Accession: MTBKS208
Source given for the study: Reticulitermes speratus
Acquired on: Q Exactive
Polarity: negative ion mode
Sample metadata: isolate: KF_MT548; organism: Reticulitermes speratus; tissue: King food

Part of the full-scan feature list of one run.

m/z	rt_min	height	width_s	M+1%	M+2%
366.908	56.52	2.6e4	29	-	-
483.836	56.52	1.8e4	26	-	-
307.857	56.52	1.6e4	31	-	-
559.841	56.52	9.3e3	20	-	-
584.750	56.61	1.3e4	29	-	-
641.799	56.67	9.1e3	29	-	-
229.072	56.79	9.7e3	189	-	-
539.791	57.21	1.6e4	7	-	-
656.720	57.21	1.1e4	14	-	-
512.797	57.21	8.4e3	13	-	-
497.791	57.23	1.4e4	7	-	-
331.002	57.36	5.2e4	1709	-	-
350.860	58.09	9.8e3	28	-	-
657.721	58.12	9.1e3	9	-	-
229.938	58.26	1.2e4	141	-	-
299.004	58.29	1.2e4	18	-	-
359.976	58.32	4.3e4	99	-	-
342.009	58.32	4.2e4	100	-	-
656.719	58.32	2.6e4	24	-	-
313.874	58.32	2.3e4	76	-	-
436.818	58.32	2.1e4	33	-	-
462.035	58.32	1.8e4	13	-	-
326.189	58.32	1.7e4	12	-	-
395.132	58.32	1.4e4	61	-	-
508.211	58.32	1.4e4	27	-	-
288.853	58.32	1.4e4	93	-	-
426.841	58.32	1.4e4	18	-	-
419.987	58.32	1.3e4	16	-	-
539.827	58.32	1.2e4	13	-	-
350.932	58.32	1.2e4	24	-	-
488.830	58.32	1.2e4	57	-	-
389.828	58.32	1.2e4	66	-	-
405.849	58.32	1.1e4	18	-	-
438.805	58.32	1.1e4	28	-	-
281.004	58.32	1.1e4	210	-	-
351.944	58.32	1.1e4	40	-	-
442.815	58.32	1.0e4	21	-	-
400.873	58.32	9.6e3	33	-	-
466.806	58.32	9.0e3	13	-	-
444.815	58.32	8.9e3	50	-	-
504.782	58.32	8.6e3	63	-	-
468.018	58.32	8.5e3	16	-	-
658.720	58.32	8.5e3	22	-	-
533.812	58.32	8.2e3	12	-	-
555.842	58.35	4.2e4	28	-	-
467.789	58.35	2.9e4	30	-	-
497.791	58.35	2.5e4	24	-	-
515.790	58.35	2.1e4	21	-	-
532.796	58.35	1.8e4	10	-	-
551.751	58.35	1.7e4	13	-	-
342.879	58.35	1.4e4	22	-	-
358.853	58.35	1.3e4	35	-	-
362.878	58.35	1.2e4	25	-	-
554.748	58.35	1.1e4	13	-	-
572.892	58.35	8.1e3	16	-	-
559.841	58.37	1.0e4	18	-	-
382.002	58.43	1.3e4	268	-	-
332.885	58.55	1.4e4	55	-	-
316.896	58.55	1.1e4	176	-	-
317.893	58.55	1.1e4	96	-	-
299.962	58.58	1.4e4	83	-	-
327.957	58.61	3.6e4	96	-	-
286.855	58.61	2.7e4	83	-	-
543.785	58.61	2.4e4	27	-	-
455.865	58.61	1.6e4	57	-	-
641.800	58.61	1.3e4	15	-	-
520.779	58.61	8.4e3	22	-	-
413.794	58.67	8.9e3	57	-	-
315.895	58.70	8.0e4	276	-	-
374.992	58.70	1.3e4	809	-	-
401.855	58.76	1.3e4	105	-	-
315.967	58.76	1.1e4	22	-	-
595.758	58.76	9.1e3	52	-	-
555.747	58.76	8.7e3	19	-	-
635.713	58.76	8.4e3	21	-	-
360.978	58.76	8.1e3	36	-	-
705.696	58.76	8.0e3	12	-	-
511.795	58.79	4.1e4	53	29	-
496.793	58.79	3.0e4	24	-	-
518.240	58.79	2.0e4	22	-	-
502.783	58.82	5.6e4	24	-	-
553.843	58.82	5.3e4	21	-	-
539.791	58.82	4.8e4	17	26	15
584.750	58.82	2.7e4	17	-	-
465.790	58.82	2.1e4	22	-	-
660.714	58.82	2.0e4	21	-	-
317.967	58.82	1.5e4	96	-	-
507.801	58.82	1.3e4	17	-	-
567.799	58.82	1.1e4	30	-	-
586.746	58.82	1.0e4	53	-	-
623.754	58.82	1.0e4	21	-	-
440.927	58.82	9.9e3	24	-	-
537.795	58.82	9.2e3	12	-	-
395.783	58.82	8.6e3	22	-	-
400.858	58.82	8.4e3	60	-	-
658.719	58.82	8.2e3	17	-	-
299.151	58.87	9.1e3	17	-	-
448.834	58.90	3.4e4	48	-	-
432.860	58.90	2.7e4	57	-	-
516.821	58.90	2.4e4	31	-	-
354.843	58.90	2.2e4	57	-	-
464.808	58.90	1.6e4	48	-	-
282.908	58.90	1.6e4	87	-	-
259.928	58.90	1.5e4	25	-	-
382.844	58.90	1.5e4	43	-	-
416.886	58.90	1.5e4	46	-	-
365.888	58.90	1.4e4	43	-	-
370.817	58.90	1.3e4	73	-	-
317.928	58.90	1.2e4	29	-	-
338.869	58.90	1.2e4	39	-	-
409.148	58.90	1.0e4	20	-	-
270.964	58.90	1.0e4	62	-	-
231.088	58.90	1.0e4	559	-	-
371.833	58.90	8.8e3	22	-	-
437.992	58.90	8.3e3	68	-	-
380.846	58.92	4.0e4	183	-	-
242.938	58.92	1.6e4	31	-	-
500.848	58.92	1.1e4	47	-	-
600.784	59.06	1.0e4	15	-	-
334.958	59.08	8.9e3	59	-	-
471.839	59.11	3.3e4	96	-	-
449.850	59.11	1.1e4	61	-	-
422.831	59.11	1.0e4	28	-	-
286.938	59.11	9.3e3	160	-	-
403.851	59.14	6.0e4	129	-	-
487.813	59.14	2.5e4	59	-	-
483.819	59.14	1.6e4	57	-	-
397.836	59.14	1.6e4	80	-	-
450.832	59.14	9.7e3	28	-	-
360.853	59.14	9.3e3	28	-	-
506.793	59.14	8.6e3	20	-	-
548.770	59.14	8.1e3	69	-	-
559.841	59.17	1.5e4	25	-	-
504.783	59.17	9.1e3	22	-	-
237.931	59.17	8.7e3	25	-	-
568.776	59.17	8.4e3	34	-	-
274.891	59.20	1.0e4	40	-	-
441.789	59.20	9.1e3	24	-	-
463.771	59.23	2.1e4	24	-	-
332.924	59.23	1.7e4	83	-	-
465.824	59.23	1.1e4	121	-	-
241.947	59.31	1.5e4	27	-	-
225.898	59.33	2.7e4	112	-	-
366.870	59.33	1.6e4	99	-	-
333.941	59.33	1.6e4	28	-	-
257.104	59.33	9.9e3	10	-	-
233.931	59.36	3.0e4	259	-	-
484.836	59.36	1.1e4	12	-	-
227.895	59.36	1.1e4	57	-	-
323.999	59.41	7.5e4	25	-	-
498.788	59.41	7.0e4	25	16	-
511.795	59.41	6.6e4	22	28	14
553.843	59.41	6.5e4	12	22	-
539.791	59.41	5.7e4	12	22	19
571.889	59.41	4.2e4	22	-	-
467.789	59.41	4.0e4	25	19	-
497.790	59.41	3.9e4	12	-	-
348.861	59.41	3.9e4	22	-	-
656.719	59.41	3.8e4	10	-	-
496.793	59.41	3.7e4	12	-	-
366.908	59.41	3.7e4	13	-	-
465.790	59.41	3.3e4	10	-	-
390.873	59.41	3.2e4	12	21	-
537.772	59.41	3.1e4	25	-	-
637.708	59.41	3.1e4	27	-	-
479.745	59.41	3.0e4	24	-	-
436.818	59.41	3.0e4	24	-	-
313.970	59.41	3.0e4	25	-	-
660.714	59.41	2.9e4	7	-	-
432.823	59.41	2.9e4	15	-	-
584.750	59.41	2.7e4	12	-	-
416.848	59.41	2.2e4	59	-	-
504.082	59.41	2.2e4	10	-	-
507.801	59.41	2.2e4	13	-	-
543.785	59.41	2.1e4	24	-	-
303.915	59.41	2.0e4	96	-	-
236.931	59.41	1.9e4	33	-	-
467.844	59.41	1.8e4	27	-	-
350.860	59.41	1.8e4	10	-	-
641.799	59.41	1.8e4	10	-	-
307.857	59.41	1.7e4	25	-	-
271.923	59.41	1.7e4	25	-	-
367.909	59.41	1.7e4	33	-	-
582.751	59.41	1.6e4	7	-	-
514.839	59.41	1.5e4	7	-	-
535.796	59.41	1.5e4	12	-	-
509.800	59.41	1.5e4	12	-	-
537.795	59.41	1.4e4	21	-	-
586.746	59.41	1.4e4	7	-	-
556.845	59.41	1.4e4	9	-	-
623.754	59.41	1.4e4	10	-	-
440.927	59.41	1.3e4	15	-	-
595.758	59.41	1.2e4	13	-	-
549.752	59.41	1.2e4	25	-	-
551.847	59.41	1.2e4	13	-	-
374.028	59.41	1.2e4	12	-	-
570.737	59.41	1.1e4	15	-	-
555.746	59.41	1.1e4	28	-	-
705.696	59.41	1.0e4	12	-	-
379.865	59.41	1.0e4	12	-	-
